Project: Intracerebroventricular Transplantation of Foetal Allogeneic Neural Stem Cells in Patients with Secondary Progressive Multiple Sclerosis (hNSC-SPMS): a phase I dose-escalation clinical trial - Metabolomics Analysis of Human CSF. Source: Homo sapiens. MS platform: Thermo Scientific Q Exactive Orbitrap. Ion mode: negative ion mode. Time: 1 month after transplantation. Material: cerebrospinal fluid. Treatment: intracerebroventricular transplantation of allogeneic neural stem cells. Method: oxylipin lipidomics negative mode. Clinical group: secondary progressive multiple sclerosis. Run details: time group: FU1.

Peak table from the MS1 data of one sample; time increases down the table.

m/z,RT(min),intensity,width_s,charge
201.0664,6.08,2.4e4,13,-
174.0412,6.10,2.3e4,30,-
224.1287,6.12,2.3e4,23,-
463.2341,6.13,2.5e4,49,-
198.0415,6.13,2.3e4,25,-
254.1046,6.13,2.2e4,10,-
220.0723,6.13,2.4e4,36,-
229.0728,6.13,2.3e4,17,-
129.0320,6.16,4.9e4,23,-
141.0297,6.18,2.3e4,15,-
143.0478,6.18,2.2e4,13,-
208.0974,6.19,2.2e4,19,-
200.0460,6.19,2.9e4,19,-
189.0852,6.19,2.4e4,4,-
177.0409,6.19,2.4e4,4,-
248.1040,6.20,2.2e4,23,-
140.0817,6.21,2.6e4,53,-
117.0081,6.21,2.2e4,12,-
184.0873,6.21,2.3e4,13,-
155.0897,6.21,2.2e4,3,-
122.0110,6.23,2.3e4,12,-
265.1559,6.24,2.4e4,9,-
180.0561,6.26,2.8e4,29,-
186.0414,6.29,2.3e4,14,-
233.0929,6.29,2.4e4,5,-
140.0453,6.29,2.2e4,3,-
127.0389,6.30,2.5e4,14,-
265.1559,6.30,2.2e4,4,-
163.0697,6.32,2.3e4,34,-
202.0729,6.33,2.2e4,3,-
224.1036,6.35,2.5e4,32,-
231.1135,6.37,2.3e4,8,-
224.0315,6.40,6.1e4,4,-
214.0617,6.40,2.4e4,30,-
193.0725,6.42,2.5e4,6,-
226.1194,6.42,2.2e4,6,-
140.0453,6.43,2.2e4,8,-
159.0191,6.43,2.3e4,7,-
224.0315,6.47,5.5e4,14,-
198.0415,6.48,2.5e4,8,-
122.0110,6.48,2.3e4,14,-
148.0585,6.50,2.2e4,14,-
213.1240,6.51,2.3e4,5,-
263.1402,6.51,2.3e4,4,-
215.0093,6.51,2.2e4,15,-
224.0935,6.53,2.2e4,22,-
254.1046,6.53,2.2e4,29,-
159.0192,6.54,2.2e4,4,-
176.0710,6.58,2.4e4,15,-
241.0631,6.59,2.3e4,10,-
523.0799,6.62,2.2e4,5,-
187.9411,6.63,2.4e4,23,-
160.0616,6.63,2.2e4,8,-
196.0721,6.64,2.3e4,41,-
224.0936,6.65,2.3e4,5,-
208.0974,6.67,2.2e4,29,-
143.0478,6.70,2.2e4,36,-
215.0093,6.71,2.4e4,10,-
239.1036,6.71,2.3e4,18,-
214.0617,6.76,2.2e4,11,-
189.0853,6.88,2.2e4,9,-
224.1036,6.90,2.4e4,24,-
